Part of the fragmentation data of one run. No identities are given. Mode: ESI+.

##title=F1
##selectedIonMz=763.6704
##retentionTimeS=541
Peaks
  59.063=58
  88.114=23
  101.107=6
  125.002=6
  184.072=31
  185.080=6
  321.206=8
  405.301=6
  432.361=6
  433.351=11
  433.379=9
  578.509=27
  616.650=6
  628.627=8
  646.649=42
  658.636=20
  664.655=35
  672.655=6
  676.663=6
  763.659=999

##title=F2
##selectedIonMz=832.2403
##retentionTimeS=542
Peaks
  147.067=9
  207.029=9
  221.084=43
  267.000=14
  281.051=77
  295.106=10
  326.965=6
  341.017=32
  355.069=242
  400.988=7
  415.039=23
  429.087=37
  503.112=47
  577.112=11
  577.140=9
  691.663=8
  772.602=7
  772.630=7
  815.217=8
  815.692=7
  832.241=999

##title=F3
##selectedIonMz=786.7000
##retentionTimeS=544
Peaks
  88.112=83
  184.073=999
  506.449=89
  532.475=52
  601.517=61
  726.579=41
  769.637=42
  786.694=780

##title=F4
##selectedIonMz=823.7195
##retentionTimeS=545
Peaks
  523.432=57
  524.436=101
  535.469=29
  536.455=21
  536.481=23
  538.475=22
  548.477=18
  549.453=59
  549.488=55
  550.470=188
  551.487=85
  552.472=62
  563.475=15
  563.497=26
  564.464=32
  564.497=36
  564.521=20
  575.501=16
  576.505=62
  577.508=33
  578.486=16
  578.515=61
  763.561=18
  763.631=34
  805.717=31
  806.688=47
  806.723=16
  823.718=999

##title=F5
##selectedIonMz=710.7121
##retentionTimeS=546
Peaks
  59.063=65
  326.276=41
  339.289=50
  340.291=59
  341.292=35
  410.375=83
  411.348=235
  423.360=98
  424.394=49
  425.376=52
  437.364=71
  438.409=37
  439.378=519
  451.371=43
  465.391=458
  467.407=202
  479.407=30
  493.422=999
  507.431=46
  521.453=577
  535.472=30
  549.491=58
  563.493=34
  591.529=59
  605.555=30
  652.661=36
  675.614=897
  693.618=98

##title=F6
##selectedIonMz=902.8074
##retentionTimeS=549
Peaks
  184.071=69
  339.292=24
  561.480=59
  561.509=26
  575.503=123
  577.514=27
  585.491=56
  587.492=28
  589.521=26
  599.499=34
  601.525=58
  603.532=999
  605.515=32
  613.512=28
  615.538=37
  629.545=25
  631.554=26
  849.748=24
  867.737=507
  885.757=104

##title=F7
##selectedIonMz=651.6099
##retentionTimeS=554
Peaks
  121.101=12
  215.185=12
  233.228=17
  252.268=10
  264.266=96
  265.271=60
  273.258=19
  369.348=74
  383.329=12
  615.612=13
  615.647=15
  633.636=460
  634.654=29
  640.629=150
  651.614=999

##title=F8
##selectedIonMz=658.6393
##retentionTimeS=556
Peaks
  360.350=147
  640.627=999
  658.643=194

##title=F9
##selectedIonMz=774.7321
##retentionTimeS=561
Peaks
  184.073=35
  236.237=61
  262.255=28
  264.267=118
  451.378=31
  474.467=66
  500.488=26
  502.497=87
  503.409=31
  505.425=108
  507.443=22
  519.436=26
  520.510=34
  522.523=260
  531.446=28
  540.534=41
  739.649=34
  756.722=999
  757.653=44
  774.724=880

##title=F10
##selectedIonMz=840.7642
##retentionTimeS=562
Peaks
  313.273=21
  521.456=56
  523.470=29
  549.487=886
  551.503=999
  552.509=31
  553.510=34
  566.484=49
  567.492=98
  577.518=31
  579.530=67
  805.728=137
  823.730=229
  840.758=734

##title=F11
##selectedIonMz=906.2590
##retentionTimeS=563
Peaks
  59.064=14
  207.032=9
  221.083=32
  266.997=8
  281.053=36
  295.104=13
  341.019=45
  355.070=106
  415.034=12
  429.086=174
  503.105=18
  575.502=16
  577.520=8
  588.504=15
  589.520=76
  590.519=8
  603.532=61
  604.539=22
  605.537=10
  606.530=19
  607.519=8
  617.549=20
  629.544=10
  870.766=29
  871.765=54
  889.232=13
  889.784=25
  906.259=999

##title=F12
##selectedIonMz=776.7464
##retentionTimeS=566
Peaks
  284.294=52
  477.392=502
  479.410=386
  491.411=290
  493.430=49
  494.490=269
  505.426=999
  507.441=237
  517.425=56
  519.440=324
  520.510=90
  521.454=116
  522.523=514
  531.440=59
  533.456=528
  535.472=149
  540.533=128
  545.456=208
  547.473=230
  559.471=67
  561.485=237
  573.488=141
  575.501=248
  589.519=141
  601.512=76
  741.662=84
  758.741=349
  759.654=159

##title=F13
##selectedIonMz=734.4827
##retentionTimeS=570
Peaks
  184.072=712
  185.075=45
  272.921=107
  356.976=50
  369.353=64
  549.493=46
  575.491=187
  575.513=197
  593.180=37
  603.531=495
  604.541=37
  609.256=48
  611.206=85
  669.334=54
  699.378=47
  716.657=45
  716.758=29
  717.623=73
  734.479=999

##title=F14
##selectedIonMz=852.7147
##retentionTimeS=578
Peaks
  293.223=9
  311.250=9
  507.439=185
  537.490=26
  549.486=14
  550.490=10
  551.455=13
  551.499=41
  552.504=12
  565.496=122
  577.513=17
  578.522=26
  579.498=128
  580.544=17
  581.452=32
  593.460=11
  593.516=15
  595.469=10
  605.546=53
  609.487=11
  621.492=24
  635.494=9
  770.636=19
  817.669=19
  834.766=25
  835.667=33
  835.737=22
  852.717=999

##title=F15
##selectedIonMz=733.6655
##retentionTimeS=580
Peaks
  135.115=22
  184.073=335
  185.077=78
  265.244=23
  339.289=189
  347.253=38
  347.355=18
  348.251=20
  348.267=40
  348.350=20
  348.373=31
  369.351=161
  370.357=192
  371.359=18
  377.382=53
  423.373=25
  451.411=334
  479.448=31
  697.703=38
  715.658=847
  715.725=142
  716.609=170
  716.653=19
  731.226=45
  733.666=999

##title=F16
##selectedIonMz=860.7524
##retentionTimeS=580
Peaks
  88.113=76
  231.175=23
  285.244=22
  311.258=25
  313.274=82
  339.289=99
  543.445=31
  547.472=181
  549.488=752
  561.451=102
  569.460=29
  573.491=47
  575.503=657
  577.519=999
  578.518=24
  587.469=66
  589.484=46
  601.515=26
  603.533=109
  825.700=81
  843.705=312

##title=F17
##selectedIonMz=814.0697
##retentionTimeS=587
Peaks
  88.108=69
  89.116=69
  124.998=103
  184.073=554
  264.263=60
  514.491=83
  517.420=126
  545.445=126
  545.467=365
  547.477=258
  547.508=86
  569.461=88
  629.511=138
  629.547=999
  795.722=259
  809.680=306

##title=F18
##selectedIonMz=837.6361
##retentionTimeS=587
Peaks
  88.113=185
  89.073=7
  89.116=26
  265.257=5
  503.489=5
  523.473=21
  524.477=20
  532.745=7
  533.754=6
  537.503=7
  538.472=6
  549.489=86
  550.489=178
  551.504=33
  552.503=76
  564.458=8
  577.517=78
  578.520=178
  613.875=5
  755.656=8
  771.623=11
  820.700=10
  820.743=17
  834.981=7
  837.643=999

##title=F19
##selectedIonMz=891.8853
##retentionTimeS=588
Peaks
  88.113=123
  311.251=9
  522.521=20
  540.536=9
  546.465=8
  547.470=55
  573.487=9
  574.491=8
  575.501=11
  576.507=16
  577.521=36
  578.518=58
  591.503=33
  592.502=41
  593.513=7
  603.527=18
  604.538=42
  606.554=7
  617.507=8
  618.517=24
  619.523=13
  621.485=17
  622.491=8
  804.773=96
  809.661=21
  874.757=27
  875.710=9
  891.883=999

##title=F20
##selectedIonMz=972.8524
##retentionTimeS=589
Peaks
  339.291=28
  391.281=23
  575.486=26
  575.512=24
  577.518=24
  591.501=22
  601.522=42
  603.534=276
  627.532=33
  629.545=68
  631.564=90
  647.553=23
  655.563=336
  657.568=28
  657.588=76
  672.557=25
  673.549=181
  683.591=61
  685.610=28
  907.630=21
  919.808=48
  937.680=31
  937.819=999
  955.827=119

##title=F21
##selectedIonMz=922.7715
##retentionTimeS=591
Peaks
  339.288=8
  465.356=18
  493.392=35
  509.382=12
  549.501=7
  575.499=46
  576.504=9
  577.514=87
  578.518=27
  579.522=25
  603.532=200
  604.529=27
  605.548=370
  606.543=17
  607.554=16
  621.537=14
  622.545=34
  623.547=26
  631.565=45
  632.567=14
  633.577=44
  648.557=15
  649.573=23
  651.552=7
  735.627=10
  887.796=118
  905.814=101
  922.779=999

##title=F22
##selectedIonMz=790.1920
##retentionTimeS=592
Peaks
  184.073=111
  467.407=38
  491.411=130
  493.418=27
  495.458=33
  517.420=117
  519.439=314
  521.456=999
  523.471=120
  545.458=140
  547.469=344
  549.481=65
  549.502=26
  573.474=26
  573.503=56
  575.499=23
  605.555=181
  649.519=102
  747.492=86
  773.682=98

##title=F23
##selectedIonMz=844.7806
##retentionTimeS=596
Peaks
  237.222=44
  245.227=29
  263.238=56
  265.253=22
  311.259=89
  337.274=23
  339.290=64
  519.442=110
  521.454=39
  545.456=620
  547.471=903
  549.489=77
  571.470=29
  573.486=999
  574.493=62
  575.501=462
  577.515=21
  599.502=43
  601.519=475
  603.534=279
  809.703=75
  827.712=411
  842.039=43

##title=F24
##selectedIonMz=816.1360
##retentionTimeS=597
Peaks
  184.069=32
  233.191=33
  250.254=47
  311.259=28
  493.405=39
  509.465=28
  516.510=96
  517.419=47
  517.445=32
  519.452=46
  521.448=48
  521.472=21
  543.445=152
  545.451=148
  547.471=999
  549.490=155
  551.501=68
  573.473=43
  573.491=56
  577.496=30
  577.529=23
  631.553=46
  631.587=58
  798.760=54
  799.696=47
  814.061=49

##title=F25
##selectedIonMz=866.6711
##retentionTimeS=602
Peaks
  88.113=128
  89.116=26
  197.081=7
  549.483=10
  577.516=30
  578.518=76
  579.523=74
  593.518=5
  849.742=7
  866.673=999

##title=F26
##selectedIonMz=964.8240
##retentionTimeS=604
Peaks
  88.112=111
  102.128=5
  341.305=6
  575.490=7
  577.522=6
  603.529=12
  605.542=8
  619.537=6
  647.578=8
  647.601=7
  649.560=11
  651.535=8
  659.580=5
  665.559=6
  665.586=8
  665.616=7
  863.701=5
  904.735=7
  929.801=6
  929.840=14
  929.871=11
  947.654=53
  947.756=13
  947.813=9
  947.871=10
  961.731=8
  961.799=5
  964.827=999

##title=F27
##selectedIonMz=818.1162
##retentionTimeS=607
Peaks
  265.262=28
  285.247=43
  495.449=62
  519.440=190
  521.474=36
  545.449=53
  545.477=103
  547.472=412
  549.485=999
  551.516=93
  573.476=50
  573.489=93
  573.516=54
  575.499=286
  577.531=38
  801.719=72
  816.121=49

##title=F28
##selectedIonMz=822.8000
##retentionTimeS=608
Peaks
  237.221=34
  238.224=25
  285.241=21
  312.261=21
  313.271=31
  314.277=24
  340.291=22
  521.456=311
  522.460=726
  523.463=739
  524.475=107
  525.479=99
  547.473=155
  548.475=483
  549.482=742
  550.490=946
  551.493=999
  575.504=135
  576.507=468
  577.510=594
  578.522=219
  579.525=292
  603.535=33
  604.539=140
  605.542=227
  805.719=133
  820.116=43

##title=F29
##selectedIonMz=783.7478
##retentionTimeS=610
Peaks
  481.427=24
  482.426=36
  495.442=78
  496.442=137
  509.457=513
  510.461=999
  523.471=303
  524.476=568
  537.487=332
  538.491=703
  551.502=120
  552.507=328
  565.521=38
  566.521=101

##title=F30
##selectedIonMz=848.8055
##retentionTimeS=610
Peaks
  237.221=42
  311.258=37
  312.262=46
  313.270=32
  339.290=57
  340.293=66
  522.461=64
  523.463=61
  547.472=365
  548.475=778
  549.478=814
  550.490=528
  551.494=505
  573.488=67
  574.491=230
  575.499=600
  576.505=964
  577.508=999
  578.522=94
  579.525=104
  601.519=45
  602.522=179
  603.528=297
  604.538=283
  605.541=372
  813.725=51
  831.736=295
  846.049=60

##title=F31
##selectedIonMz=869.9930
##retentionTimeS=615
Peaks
  88.113=181
  89.112=63
  233.190=291
  271.256=62
  289.252=78
  311.254=102
  313.277=102
  524.472=66
  545.490=81
  547.468=843
  547.500=94
  549.482=173
  571.468=283
  571.492=83
  573.482=241
  573.513=83
  575.506=94
  577.540=111
  597.490=155
  598.586=141
  599.507=218
  600.507=71
  601.514=999
  603.530=513
  613.533=57
  627.525=180
  853.710=225
  853.752=134

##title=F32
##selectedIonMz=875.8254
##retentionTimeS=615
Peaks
  313.270=37
  339.289=50
  340.292=68
  341.296=47
  549.488=124
  550.491=287
  551.494=419
  552.497=276
  573.486=105
  574.491=435
  575.496=855
  576.501=920
  577.512=532
  578.517=599
  579.524=90
  580.526=74
  600.505=45
  601.514=240
  602.521=458
  603.528=411
  604.535=760
  605.541=999
  606.544=882
  629.538=67
  630.548=82
  840.743=100
  858.757=601
  872.973=70

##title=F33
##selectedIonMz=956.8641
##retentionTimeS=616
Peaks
  60.082=7
  88.113=50
  102.128=351
  657.547=10
  673.500=13
  953.707=13
  953.810=8
  956.862=999

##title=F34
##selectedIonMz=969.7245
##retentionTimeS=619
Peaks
  88.113=545
  89.116=57
  575.505=56
  576.503=92
  577.518=75
  578.519=119
  603.530=29
  604.536=37
  630.556=22
  952.810=97
  966.657=21
  969.725=999

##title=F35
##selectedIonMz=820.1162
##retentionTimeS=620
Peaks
  521.449=369
  521.470=816
  523.460=427
  523.485=171
  537.503=519
  547.464=632
  547.495=524
  549.479=916
  551.513=584
  563.500=236
  575.501=618
  575.522=239
  577.512=999
  577.556=179
  603.530=275

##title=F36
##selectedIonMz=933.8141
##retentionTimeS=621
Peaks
  60.085=28
  88.114=22
  102.091=20
  102.128=999
  103.086=31
  103.132=130
  549.487=23
  575.506=26
  604.529=29

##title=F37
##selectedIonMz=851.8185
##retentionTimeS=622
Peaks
  314.276=24
  549.485=173
  550.491=580
  551.494=999
  552.499=759
  553.503=78
  554.512=52
  575.498=73
  576.507=321
  577.511=698
  578.518=925
  579.526=836
  580.530=700
  604.539=90
  605.539=218
  606.543=201
  834.750=112
  849.047=32

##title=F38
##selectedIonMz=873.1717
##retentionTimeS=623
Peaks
  265.253=26
  289.253=32
  311.254=24
  313.276=41
  339.289=58
  523.473=23
  547.471=34
  549.487=482
  550.492=114
  551.504=51
  571.474=23
  573.487=608
  574.491=173
  575.499=349
  576.503=64
  577.519=83
  578.525=28
  599.505=131
  600.507=38
  601.519=214
  602.525=73
  603.534=999
  604.536=302
  605.559=21
  627.531=22
  837.728=28
  855.743=100
  856.766=23

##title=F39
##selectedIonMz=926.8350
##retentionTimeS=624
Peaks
  287.237=60
  289.252=68
  339.289=161
  340.294=125
  575.501=99
  576.507=142
  577.511=174
  578.517=120
  579.521=117
  601.516=310
  602.523=662
  603.529=999
  604.538=562
  605.541=590
  625.518=161
  626.522=487
  627.529=784
  628.539=243
  629.541=339
  631.560=57
  653.544=85
  654.552=59
  655.557=133
  656.568=75
  657.570=123
  891.775=109
  909.784=802
  923.844=64

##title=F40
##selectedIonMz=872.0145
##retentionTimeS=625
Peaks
  265.281=28
  271.247=38
  547.472=43
  547.492=38
  548.504=36
  549.486=473
  564.510=37
  565.505=46
  573.488=651
  574.482=63
  575.499=255
  576.493=28
  577.508=88
  589.522=44
  589.546=31
  599.505=141
  600.501=32
  601.518=307
  602.511=46
  602.533=33
  603.531=999
  604.536=84
  617.532=48
  627.534=52
  629.535=39
  853.757=58
  855.732=116
  855.768=28

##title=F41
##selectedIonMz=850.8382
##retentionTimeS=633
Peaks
  239.236=38
  265.252=28
  313.274=24
  523.471=27
  549.486=219
  551.500=718
  577.516=999
  579.531=117
  605.549=127
  833.760=51
  848.063=24

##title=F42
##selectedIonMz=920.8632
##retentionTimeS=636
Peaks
  59.063=6
  74.100=5
  88.112=101
  575.499=5
  577.517=22
  578.522=21
  579.536=6
  603.530=45
  604.519=6
  604.555=18
  604.959=10
  605.547=9
  614.614=6
  629.549=12
  631.567=6
  860.773=20
  885.785=14
  902.819=18
  903.847=6
  920.854=999

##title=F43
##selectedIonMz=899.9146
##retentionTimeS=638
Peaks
  205.195=48
  239.227=42
  271.234=57
  271.248=53
  289.251=148
  313.282=87
  339.288=109
  575.510=270
  576.502=405
  577.519=999
  578.517=141
  599.493=82
  600.495=98
  600.521=121
  601.516=588
  602.532=90
  603.537=375
  604.539=70
  626.509=57
  627.531=282
  628.553=108
  629.556=174
  630.552=49
  865.766=41
  882.726=58
  882.770=208
  883.757=107
  883.797=60

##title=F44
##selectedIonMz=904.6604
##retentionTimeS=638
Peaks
  265.252=48
  266.256=41
  339.289=39
  340.293=44
  576.506=54
  577.515=137
  578.520=250
  579.524=229
  602.521=56
  603.531=605
  604.535=999
  605.538=904
  606.552=92
  607.552=93
  629.548=50
  630.552=182
  631.556=218
  632.569=55
  633.571=65
  869.784=39
  887.796=287
  901.933=50

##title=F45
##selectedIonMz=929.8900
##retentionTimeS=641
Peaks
  265.252=55
  291.269=56
  292.272=28
  317.284=55
  318.287=31
  339.289=120
  340.293=71
  576.506=37
  577.518=291
  578.521=381
  601.519=94
  602.522=177
  603.532=583
  604.535=757
  605.551=41
  606.550=70
  627.537=36
  628.539=80
  629.548=692
  630.551=999
  631.574=131
  632.569=273
  655.565=178
  656.568=349
  658.585=71
  894.799=180
  912.807=723
  926.866=76

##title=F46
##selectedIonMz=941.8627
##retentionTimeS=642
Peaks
  339.289=87
  577.519=101
  578.521=156
  590.521=98
  591.535=208
  592.538=354
  603.536=180
  604.535=343
  606.553=147
  614.525=89
  616.540=139
  617.550=510
  618.552=999
  620.569=121
  627.538=105
  628.538=209
  630.553=98
  631.566=100
  632.569=221
  640.538=109
  641.547=400
  642.552=867
  654.550=162
  656.570=124
  668.568=143
  906.804=134
  923.900=109
  924.812=834

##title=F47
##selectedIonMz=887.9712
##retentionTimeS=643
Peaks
  290.251=143
  339.303=77
  563.501=112
  564.508=229
  565.509=257
  577.509=276
  578.518=187
  579.544=76
  580.536=73
  581.537=101
  581.576=114
  587.497=76
  587.532=127
  588.516=153
  589.522=546
  590.526=249
  591.534=128
  591.558=96
  602.506=116
  603.517=264
  603.540=208
  603.570=77
  604.531=711
  605.553=999
  615.538=91
  630.555=188
  631.559=247
  852.779=92

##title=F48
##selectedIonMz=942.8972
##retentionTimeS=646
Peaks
  265.253=24
  317.285=39
  339.289=45
  563.501=41
  577.519=84
  589.519=109
  591.536=400
  601.521=27
  603.536=297
  605.550=95
  615.536=224
  617.552=438
  619.567=87
  627.538=30
  629.552=334
  631.569=196
  641.552=85
  643.567=999
  645.582=70
  655.568=295
  657.582=132
  669.582=132
  671.593=48
  683.600=31
  907.809=95
  924.912=22
  925.825=429
  939.839=33

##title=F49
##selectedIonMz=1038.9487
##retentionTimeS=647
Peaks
  88.115=51
  102.129=135
  152.066=20
  604.544=26
  631.575=37
  632.571=72
  717.656=17
  878.811=25
  880.820=19
  904.788=26
  904.840=77
  936.801=13
  937.825=13
  1038.939=999

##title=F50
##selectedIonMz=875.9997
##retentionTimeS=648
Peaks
  237.218=23
  247.244=22
  265.252=25
  339.291=38
  549.493=31
  550.482=43
  551.505=51
  552.495=34
  575.502=460
  576.506=999
  577.518=572
  578.508=39
  578.529=72
  579.529=46
  593.563=53
  601.505=38
  601.532=21
  602.516=85
  603.536=418
  604.539=482
  605.554=79
  858.759=53
  858.792=39

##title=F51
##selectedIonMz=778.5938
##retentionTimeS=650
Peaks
  116.143=464
  184.080=11
  221.043=112
  237.042=25
  461.286=35
  473.320=27
  473.341=18
  593.558=20
  743.580=33
  743.608=154
  743.637=120
  760.639=34
  761.651=17
  778.584=999

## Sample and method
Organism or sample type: Homo sapiens
Material: HuH-7_Lok liver cell line cells
Treatment: BSA-oleate
Genotype: TM6SF2 knockdown (shRNA)
Medium: delipidated serum DMEM
Dose: 200 µM oleate for 24 h
Strain: HuH-7_Lok
Study: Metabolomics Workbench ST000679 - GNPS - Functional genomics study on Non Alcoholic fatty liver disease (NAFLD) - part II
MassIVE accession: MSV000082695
